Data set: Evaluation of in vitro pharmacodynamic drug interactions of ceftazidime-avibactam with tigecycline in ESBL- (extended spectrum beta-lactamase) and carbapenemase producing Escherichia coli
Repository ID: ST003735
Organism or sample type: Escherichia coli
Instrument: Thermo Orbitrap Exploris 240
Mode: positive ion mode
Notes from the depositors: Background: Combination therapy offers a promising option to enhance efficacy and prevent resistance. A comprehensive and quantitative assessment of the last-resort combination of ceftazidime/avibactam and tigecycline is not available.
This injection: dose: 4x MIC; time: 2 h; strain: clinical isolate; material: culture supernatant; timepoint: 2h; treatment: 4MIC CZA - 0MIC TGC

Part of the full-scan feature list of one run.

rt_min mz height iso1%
3.76 279.133 7.5e5 -
3.76 69.070 5.5e5 -
3.76 556.333 5.4e5 -
3.78 231.219 1.5e6 -
3.80 461.242 3.8e6 25
3.80 492.289 1.9e6 18
3.80 120.081 1.4e6 -
3.81 231.158 1.1e6 -
3.81 639.419 1.1e6 39
3.83 493.229 1.9e6 -
3.83 209.128 1.1e6 -
3.83 562.380 6.7e5 -
3.83 222.095 5.5e5 -
3.84 385.244 3.9e6 20
3.84 259.129 6.0e5 -
3.86 627.407 1.4e6 39
3.86 221.103 1.0e6 -
3.89 221.092 4.0e6 -
3.89 494.232 5.4e5 -
3.90 160.133 2.8e6 -
3.92 229.146 2.2e6 -
3.94 542.354 1.6e6 -
3.94 271.176 1.3e6 -
3.94 779.512 7.3e5 47
3.94 352.163 6.4e5 -
3.95 72.081 3.1e6 -
3.95 426.202 1.6e6 -
3.95 380.218 6.0e5 -
3.97 548.284 1.1e6 -
3.97 639.405 7.2e5 43
3.98 131.118 2.4e6 -
3.98 270.182 6.9e5 -
4.01 543.357 5.7e5 -
4.03 532.310 1.2e6 36
4.04 442.266 1.4e6 33
4.04 512.334 6.0e5 -
4.06 348.195 1.3e6 17
4.08 229.147 4.4e6 -
4.08 120.081 3.0e6 -
4.08 554.354 6.4e5 33
4.08 454.265 6.3e5 33
4.09 738.475 2.6e6 46
4.09 295.176 2.5e6 -
4.09 576.341 1.4e6 -
4.09 335.171 5.9e5 -
4.11 431.229 7.0e5 -
4.11 531.220 5.7e5 -
4.12 339.166 2.9e6 -
4.12 137.046 2.2e6 -
4.12 267.161 6.9e5 -
4.12 127.123 5.7e5 -
4.12 265.146 5.3e5 -
4.14 265.145 5.1e5 -
4.15 497.235 2.3e6 30
4.15 510.267 1.4e6 38
4.15 751.506 1.3e6 50
4.15 392.193 6.8e5 -
4.17 229.147 6.4e6 -
4.20 229.177 8.0e5 -
4.20 229.140 7.9e5 -
4.20 71.068 5.4e5 -
4.22 340.169 6.3e5 -
4.22 242.178 5.7e5 -
4.23 657.368 5.5e5 -
4.23 305.303 5.3e5 -
4.23 599.375 5.2e5 -
4.25 416.215 1.1e6 -
4.25 232.162 9.0e5 -
4.25 273.155 5.8e5 -
4.26 635.412 4.2e6 37
4.26 611.375 6.3e5 -
4.28 74.071 5.3e6 -
4.28 183.149 2.1e6 -
4.28 229.169 1.7e6 -
4.28 583.392 1.5e6 33
4.28 656.364 8.9e5 -
4.28 531.358 6.1e5 -
4.28 612.382 5.6e5 -
4.31 213.160 1.0e6 -
4.31 467.297 8.1e5 -
4.32 251.136 2.1e6 -
4.32 432.189 1.2e6 -
4.32 669.396 1.0e6 -
4.32 543.360 8.0e5 -
4.32 561.300 8.0e5 -
4.32 267.110 7.7e5 -
4.32 244.192 7.7e5 -
4.32 588.359 5.8e5 -
4.34 120.081 6.7e6 -
4.34 540.322 1.8e6 -
4.34 587.387 1.5e6 33
4.34 578.321 9.4e5 -
4.35 72.081 2.8e6 -
4.35 334.179 1.3e6 -
4.35 333.334 9.4e5 -
4.35 607.381 8.6e5 -
4.35 558.312 8.3e5 -
4.35 577.274 5.1e5 -
4.37 229.166 3.4e6 -
4.37 229.140 2.9e6 -
4.37 229.170 2.1e6 -
4.37 742.470 1.9e6 39
4.37 562.326 1.0e6 -
4.37 458.305 7.8e5 -
4.37 574.381 6.2e5 -
4.37 657.417 5.2e5 -
4.39 539.318 6.1e6 -
4.39 181.097 1.0e6 -
4.39 346.233 7.6e5 -
4.40 265.145 5.1e5 -
4.42 229.200 2.8e6 15
4.42 229.136 1.2e6 -
4.42 245.128 5.4e5 -
4.43 701.443 8.1e5 -
4.43 132.098 7.7e5 -
4.43 418.220 5.2e5 -
4.45 599.339 5.2e5 -
4.46 698.443 2.2e6 43
4.46 229.109 1.7e6 -
4.46 536.305 9.0e5 -
4.46 229.187 5.3e5 -
4.48 225.160 4.2e6 16
4.48 358.208 1.2e6 -
4.48 559.380 1.2e6 -
4.48 755.501 1.1e6 61
4.48 297.155 6.7e5 -
4.49 711.475 1.5e6 48
4.49 243.183 1.4e6 -
4.49 552.279 1.2e6 -
4.49 591.353 6.7e5 -
4.49 71.068 5.9e5 -
4.51 417.216 2.3e6 -
4.51 158.096 2.0e6 -
4.51 214.086 2.0e6 -
4.51 508.253 9.5e5 -
4.53 212.074 1.6e6 -
4.53 530.354 1.5e6 -
4.53 221.092 1.0e6 -
4.53 714.474 6.1e5 -
4.53 277.154 5.3e5 -
4.54 201.123 4.8e6 11
4.54 173.128 4.6e6 -
4.54 663.428 2.4e6 36
4.54 392.218 2.3e6 26
4.54 620.364 7.0e5 -
4.54 492.278 6.5e5 -
4.54 188.070 5.3e5 -
4.56 473.296 3.6e6 27
4.56 685.409 9.2e5 -
4.56 173.139 6.2e5 -
4.59 132.104 2.8e6 -
4.59 132.105 1.3e6 -
4.59 133.099 7.0e5 -
4.59 297.126 6.8e5 -
4.60 732.428 6.7e5 60
4.60 174.132 5.1e5 -
4.62 626.375 2.8e6 29
4.62 302.207 1.7e6 -
4.62 167.083 1.1e6 -
4.62 433.244 9.4e5 -
4.62 295.153 9.1e5 -
4.62 130.097 8.3e5 -
4.63 311.102 6.2e6 20
4.63 423.260 3.6e6 26
4.63 287.171 2.6e6 21
4.63 546.349 2.4e6 33
4.63 600.323 1.1e6 -
4.63 589.322 1.1e6 -
4.63 524.315 9.1e5 -
4.63 666.333 8.1e5 -
4.63 104.053 6.5e5 -
4.63 278.138 6.5e5 -
4.63 300.191 6.3e5 -
4.63 351.177 6.0e5 -
4.65 166.081 2.0e6 -
4.65 136.076 1.5e6 -
4.65 523.239 9.0e5 -
4.66 103.054 2.9e6 -
4.66 207.087 1.1e6 -
4.66 333.121 8.6e5 -
4.66 296.162 7.3e5 -
4.66 566.271 6.3e5 -
4.66 305.161 5.3e5 -
4.68 264.136 3.5e6 -
4.68 523.312 3.3e6 -
4.68 557.296 2.5e6 32
4.68 562.370 1.2e6 -
4.68 371.177 1.2e6 -
4.68 187.107 7.7e5 -
4.68 355.234 7.5e5 -
4.68 557.365 7.5e5 -
4.68 586.307 6.5e5 -
4.68 317.147 6.3e5 -
4.70 187.144 3.9e6 -
4.70 457.302 2.6e6 -
4.70 564.338 1.5e6 -
4.70 542.354 1.4e6 -
4.70 614.271 6.7e5 -
4.71 354.200 4.2e6 21
4.71 263.082 1.1e6 -
